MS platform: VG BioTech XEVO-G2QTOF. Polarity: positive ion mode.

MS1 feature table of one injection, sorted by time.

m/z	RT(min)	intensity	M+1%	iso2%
113.964	2.40	1.6e2	-	-
517.119	2.40	1.5e2	-	-
186.954	2.41	2.4e2	-	-
199.990	2.41	1.2e2	-	-
156.965	2.41	1.2e2	-	-
221.603	2.41	2.2e2	-	-
184.988	2.41	1.4e2	-	-
127.038	2.41	1.2e2	-	-
419.121	2.42	2.4e2	-	-
279.137	2.42	2.0e2	-	-
169.981	2.42	1.6e2	-	-
198.599	2.42	1.1e2	-	-
195.994	2.42	1.1e2	-	-
251.139	2.42	3.4e2	-	-
157.132	2.42	2.1e2	-	-
199.986	2.42	1.4e2	-	-
171.992	2.42	2.8e2	-	-
299.136	2.42	2.6e2	-	-
158.006	2.42	1.8e2	-	-
159.964	2.43	1.6e2	-	-
141.956	2.43	2.7e2	-	-
110.018	2.43	2.1e2	-	-
116.071	2.43	1.4e2	-	-
171.151	2.43	1.3e2	-	-
157.136	2.43	1.2e2	-	-
86.097	2.43	1.1e2	-	-
148.062	2.46	1.8e2	-	-
307.089	2.46	1.3e2	-	-
497.111	2.46	1.1e2	-	-
382.060	2.47	2.3e2	-	-
175.061	2.47	2.1e2	-	-
748.174	2.47	2.1e2	-	-
708.171	2.47	1.1e2	-	-
689.181	2.48	3.5e2	40	-
193.071	2.48	1.9e2	-	-
158.084	2.48	1.9e2	-	-
341.077	2.48	1.9e2	-	-
309.098	2.48	1.5e2	-	-
531.113	2.48	1.4e2	-	-
402.579	2.48	1.3e2	-	-
692.167	2.48	1.2e2	-	-
500.117	2.48	2.9e2	-	-
341.059	2.48	2.9e2	-	-
726.230	2.48	2.6e2	-	-
660.169	2.48	2.3e2	-	-
374.075	2.48	2.2e2	-	-
135.047	2.48	1.8e2	-	-
762.090	2.48	1.2e2	-	-
500.138	2.49	2.3e2	-	-
193.066	2.49	2.1e2	-	-
151.040	2.49	1.9e2	-	-
370.085	2.49	1.6e2	-	-
396.134	2.50	3.4e2	-	-
154.992	2.50	2.4e2	-	-
235.145	2.50	2.1e2	-	-
747.147	2.50	2.1e2	-	-
689.159	2.50	1.8e2	-	-
308.093	2.50	1.2e2	-	-
531.103	2.50	1.1e2	-	-
157.052	2.51	2.2e2	-	-
396.121	2.51	1.8e2	-	-
370.113	2.51	1.4e2	-	-
130.047	2.51	1.2e2	-	-
245.083	2.51	1.1e2	-	-
181.051	2.51	2.4e2	-	-
356.113	2.51	2.3e2	-	-
370.103	2.51	2.2e2	-	-
745.136	2.51	1.8e2	-	-
391.043	2.51	1.8e2	-	-
371.106	2.51	1.6e2	-	-
338.091	2.51	1.2e2	-	-
689.170	2.52	3.2e2	-	-
353.092	2.52	3.0e2	-	-
705.151	2.52	2.9e2	-	-
135.043	2.52	1.8e2	-	-
342.069	2.52	1.7e2	-	-
763.118	2.52	1.6e2	-	-
516.121	2.53	1.7e2	-	-
382.067	2.53	1.1e2	-	-
182.985	2.53	3.2e2	-	-
387.207	2.53	2.0e2	-	-
111.044	2.53	1.2e2	-	-
177.057	2.53	1.5e2	-	-
184.984	2.54	2.5e2	-	-
709.224	2.54	2.2e2	-	-
710.182	2.54	1.3e2	-	-
308.088	2.54	1.3e2	-	-
158.001	2.54	1.1e2	-	-
387.203	2.54	1.7e2	-	-
295.058	2.54	1.2e2	-	-
186.953	2.55	2.4e2	-	-
660.177	2.55	1.5e2	-	-
202.949	2.56	3.4e2	-	-
141.953	2.56	1.5e2	-	-
356.100	2.56	1.4e2	-	-
113.964	2.56	1.3e2	-	-
112.019	2.56	2.0e2	-	-
705.181	2.56	1.6e2	-	-
169.088	2.56	1.2e2	-	-
692.176	2.56	1.1e2	-	-
342.223	2.56	1.5e2	-	-
115.077	2.56	1.4e2	-	-
499.126	2.57	1.1e2	-	-
202.952	2.57	3.4e2	-	-
105.069	2.57	2.7e2	-	-
139.039	2.57	1.7e2	-	-
105.073	2.57	1.2e2	-	-
130.049	2.58	2.0e2	-	-
709.209	2.58	2.2e2	-	-
122.094	2.58	1.8e2	-	-
112.014	2.58	1.1e2	-	-
135.101	2.58	1.1e2	-	-
154.989	2.59	3.0e2	-	-
710.208	2.59	2.0e2	-	-
382.061	2.59	1.9e2	-	-
375.114	2.59	1.4e2	-	-
518.127	2.59	1.4e2	-	-
113.061	2.59	1.2e2	-	-
199.987	2.59	1.2e2	-	-
158.004	2.59	1.6e2	-	-
98.983	2.59	1.2e2	-	-
153.089	2.59	1.2e2	-	-
307.086	2.60	1.1e2	-	-
110.020	2.60	3.4e2	-	-
517.127	2.60	3.1e2	-	-
148.059	2.60	1.5e2	-	-
182.986	2.60	3.0e2	-	-
660.174	2.60	1.4e2	-	-
89.508	2.60	1.2e2	-	-
308.089	2.60	1.7e2	-	-
147.931	2.60	1.3e2	-	-
184.982	2.60	1.1e2	-	-
186.954	2.63	2.3e2	-	-
747.142	2.63	1.5e2	-	-
171.102	2.63	1.1e2	-	-
709.180	2.63	2.0e2	-	-
115.074	2.63	1.5e2	-	-
153.129	2.64	1.7e2	-	-
239.151	2.64	1.1e2	-	-
408.017	2.64	3.0e2	-	-
229.156	2.64	1.5e2	-	-
129.054	2.65	1.6e2	-	-
374.071	2.65	1.3e2	-	-
180.034	2.65	1.1e2	-	-
157.047	2.66	3.0e2	-	-
182.051	2.66	2.4e2	-	-
377.086	2.66	1.6e2	-	-
409.023	2.66	1.6e2	-	-
335.073	2.67	2.8e2	-	-
288.008	2.67	2.6e2	-	-
157.052	2.67	2.1e2	-	-
551.115	2.67	2.0e2	-	-
747.169	2.68	2.0e2	-	-
731.181	2.68	1.6e2	-	-
1473.314	2.68	1.5e2	-	-
516.126	2.68	1.2e2	-	-
338.102	2.69	3.0e2	-	-
335.079	2.69	2.2e2	-	-
288.021	2.69	2.0e2	-	-
747.153	2.69	1.8e2	55	-
551.638	2.69	1.1e2	-	-
1118.247	2.71	2.9e2	-	-
1116.236	2.71	1.5e2	-	-
689.176	2.71	1.1e2	-	-
1471.304	2.72	3.3e2	-	-
709.207	2.72	2.6e2	-	-
135.044	2.72	2.3e2	-	-
447.115	2.74	1.9e2	-	-
601.087	2.74	1.8e2	-	-
166.086	2.74	1.1e2	-	-
498.003	2.77	1.5e2	-	-
182.981	2.77	1.5e2	-	-
498.016	2.77	1.4e2	-	-
169.978	2.78	3.0e2	-	-
209.087	2.80	1.8e2	-	-
162.053	2.82	2.7e2	-	-
202.949	2.82	2.6e2	-	-
158.002	2.82	1.6e2	-	-
192.068	2.82	1.5e2	-	-
114.090	2.82	1.4e2	-	-
181.053	2.83	2.4e2	-	-
128.948	2.83	1.8e2	-	-
281.114	2.83	1.4e2	-	-
89.507	2.83	1.4e2	-	-
354.097	2.84	1.7e2	-	-
337.094	2.84	2.1e2	-	-
353.088	2.84	1.6e2	-	-
341.079	2.85	2.6e2	-	-
337.081	2.85	1.6e2	-	-
186.954	2.85	2.8e2	-	-
184.985	2.85	1.4e2	-	-
231.176	2.85	1.7e2	-	-
154.987	2.86	2.5e2	-	-
171.991	2.86	2.2e2	-	-
112.017	2.86	1.4e2	-	-
153.129	2.86	1.3e2	-	-
449.040	2.87	1.5e2	-	-
146.060	2.91	1.1e2	-	-
205.091	2.92	1.7e2	-	-
692.204	2.92	1.2e2	-	-
517.134	2.93	3.2e2	-	-
465.106	2.93	3.1e2	-	-
515.120	2.94	2.9e2	-	-
691.165	2.94	1.8e2	-	-
190.089	2.94	1.6e2	-	-
407.131	2.94	1.1e2	-	-
627.153	2.94	3.3e2	-	-
130.163	2.94	1.4e2	-	-
242.140	2.94	1.2e2	-	-
465.120	2.95	2.0e2	-	-
186.952	2.95	1.7e2	-	-
776.192	2.95	1.1e2	-	-
110.022	2.95	2.1e2	-	-
611.162	2.95	1.8e2	-	-
199.984	2.95	1.1e2	-	-
128.951	2.96	3.0e2	-	-
182.990	2.96	1.6e2	-	-
707.193	2.96	1.6e2	-	-
202.960	2.96	1.3e2	-	-
153.127	2.97	1.2e2	-	-
691.199	2.98	2.4e2	-	-
164.044	2.98	1.6e2	-	-
238.144	2.98	1.3e2	-	-
180.101	2.98	1.8e2	-	-
775.237	2.98	1.2e2	-	-
165.094	2.98	1.8e2	-	-
935.257	2.98	1.4e2	-	-
775.211	2.99	1.6e2	-	-
154.986	2.99	1.5e2	-	-
387.200	2.99	1.8e2	-	-
110.020	3.00	3.4e2	-	-
186.957	3.00	3.3e2	-	-
112.018	3.00	1.3e2	-	-
111.020	3.00	3.4e2	-	-
158.005	3.00	1.3e2	-	-
184.984	3.01	1.4e2	-	-
112.016	3.01	1.8e2	-	-
325.076	3.01	1.8e2	-	-
141.957	3.01	1.4e2	-	-
169.977	3.02	3.1e2	-	-
325.070	3.03	2.5e2	-	-
398.087	3.03	2.1e2	-	-
130.158	3.03	2.7e2	-	-
169.083	3.03	1.4e2	-	-
596.176	3.04	2.7e2	-	-
776.194	3.04	1.6e2	-	-
796.179	3.04	1.2e2	-	-
339.113	3.07	2.0e2	-	-
795.164	3.07	1.6e2	-	-
356.099	3.08	1.6e2	-	-
175.148	3.09	2.6e2	-	-
308.093	3.09	1.2e2	-	-
181.052	3.10	2.1e2	-	-
365.159	3.10	1.6e2	-	-
154.994	3.10	1.3e2	-	-
387.204	3.10	1.2e2	-	-
393.052	3.10	2.2e2	-	-
327.199	3.10	1.4e2	-	-
181.088	3.10	1.4e2	-	-
202.954	3.11	2.2e2	-	-
171.990	3.11	1.6e2	-	-
190.087	3.11	1.5e2	-	-
965.258	3.11	1.3e2	-	-
356.104	3.12	2.0e2	-	-
419.131	3.12	2.1e2	-	-
190.083	3.12	1.5e2	-	-
365.070	3.13	3.5e2	-	-
356.111	3.13	1.6e2	-	-
353.077	3.13	1.3e2	-	-
784.174	3.14	1.2e2	-	-
776.194	3.14	1.2e2	-	-
354.098	3.16	1.9e2	-	-
811.144	3.16	1.5e2	23	-
595.150	3.16	2.8e2	-	-
760.246	3.16	2.3e2	-	-
795.164	3.16	2.1e2	-	-
127.077	3.17	1.6e2	-	-
398.087	3.17	1.4e2	-	-
199.987	3.18	1.8e2	-	-
171.995	3.21	1.9e2	-	-
145.028	3.22	2.4e2	-	-
154.989	3.22	2.1e2	17	-
709.191	3.22	1.3e2	-	-
113.096	3.22	1.1e2	-	-
186.957	3.22	3.1e2	-	-
463.063	3.23	2.0e2	-	-
512.031	3.23	1.8e2	-	-
148.060	3.23	1.7e2	-	-
440.146	3.24	1.4e2	-	-
127.074	3.24	2.0e2	-	-
225.111	3.24	1.1e2	-	-
113.964	3.24	1.1e2	-	-
366.173	3.24	1.1e2	-	-
128.953	3.25	2.4e2	-	-
182.985	3.25	2.4e2	-	-
158.002	3.25	1.6e2	-	-
188.959	3.25	1.3e2	-	-
141.961	3.25	2.2e2	-	-
112.021	3.25	1.5e2	-	-
184.985	3.25	1.4e2	-	-
245.189	3.26	1.4e2	-	-
420.200	3.26	2.1e2	-	-
202.954	3.26	1.7e2	-	-
406.163	3.26	1.7e2	-	-
190.957	3.26	1.2e2	-	-
128.949	3.27	2.6e2	-	-
456.074	3.27	1.6e2	-	-
448.221	3.27	1.3e2	-	-
123.080	3.27	1.2e2	-	-
515.124	3.28	1.2e2	-	-
199.987	3.28	1.1e2	-	-
325.135	3.29	3.3e2	-	-
130.050	3.29	1.2e2	-	-
182.083	3.29	2.6e2	-	-
758.233	3.29	2.4e2	-	-
409.195	3.29	1.5e2	-	-
206.077	3.29	1.4e2	-	-
156.966	3.30	1.2e2	-	-
302.129	3.30	1.1e2	-	-
171.098	3.30	1.6e2	-	-
171.987	3.30	2.5e2	-	-
950.277	3.30	1.2e2	-	-
141.956	3.30	1.2e2	-	-
423.184	3.30	1.1e2	-	-
325.140	3.31	1.7e2	-	-
182.078	3.31	3.2e2	-	-
171.994	3.31	2.5e2	-	-
406.167	3.31	1.6e2	-	-
374.137	3.31	1.4e2	-	-
171.152	3.31	1.2e2	-	-
182.083	3.32	2.4e2	-	-
127.072	3.32	2.4e2	-	-
169.973	3.32	1.8e2	-	-
154.992	3.32	1.7e2	-	-
165.056	3.32	1.5e2	-	-
153.094	3.32	1.2e2	-	-
153.126	3.32	1.5e2	-	-
291.172	3.32	2.4e2	-	-
395.064	3.32	1.9e2	-	-
128.952	3.33	2.8e2	-	-
110.021	3.33	2.5e2	-	-
171.995	3.33	2.1e2	-	-
175.059	3.33	1.4e2	-	-
148.060	3.33	1.2e2	-	-
949.273	3.33	1.1e2	-	-
154.989	3.33	2.6e2	-	-
111.042	3.33	1.3e2	-	-
169.086	3.33	1.2e2	-	-
485.018	3.34	2.2e2	-	-
757.244	3.34	1.7e2	-	-
393.071	3.34	3.2e2	-	-
429.028	3.34	1.4e2	-	-
395.075	3.34	2.6e2	-	-
129.053	3.34	1.5e2	-	-
157.048	3.35	2.7e2	-	-
158.002	3.35	1.4e2	-	-
757.223	3.37	2.8e2	-	-
355.101	3.37	1.5e2	-	-
139.040	3.37	1.3e2	-	-
173.129	3.38	2.4e2	-	-
151.113	3.38	1.2e2	-	-
197.117	3.38	1.6e2	-	-
173.134	3.38	2.6e2	-	-
175.148	3.38	2.0e2	-	-
127.072	3.38	1.3e2	-	-
183.104	3.39	1.5e2	-	-
184.984	3.39	1.2e2	-	-
227.165	3.40	2.4e2	-	-
112.020	3.40	1.8e2	-	-
427.172	3.41	2.9e2	-	-
191.142	3.41	2.8e2	-	-
167.143	3.41	1.4e2	-	-
426.085	3.41	1.1e2	-	-
141.960	3.41	2.0e2	-	-
528.285	3.41	1.3e2	-	-
151.110	3.41	1.2e2	-	-
371.202	3.41	1.2e2	-	-
202.948	3.42	2.3e2	-	-
147.115	3.42	1.2e2	-	-
419.694	3.42	1.2e2	-	-
404.159	3.42	3.5e2	-	-
154.990	3.42	2.1e2	-	-
627.139	3.42	1.3e2	-	-
167.108	3.43	1.3e2	-	-
148.058	3.43	1.2e2	-	-
245.187	3.43	1.1e2	-	-
182.985	3.43	2.8e2	-	-
186.955	3.43	2.8e2	-	-
199.986	3.43	1.7e2	-	-
181.048	3.43	1.3e2	-	-
319.048	3.43	1.2e2	-	-
404.149	3.44	2.5e2	-	-
130.961	3.44	1.5e2	-	-
130.048	3.44	1.4e2	-	-
148.062	3.44	1.1e2	-	-
184.984	3.44	1.5e2	-	-
159.962	3.44	1.3e2	-	-
112.017	3.44	2.4e2	-	-
627.161	3.44	1.9e2	-	-
177.054	3.45	3.3e2	-	-
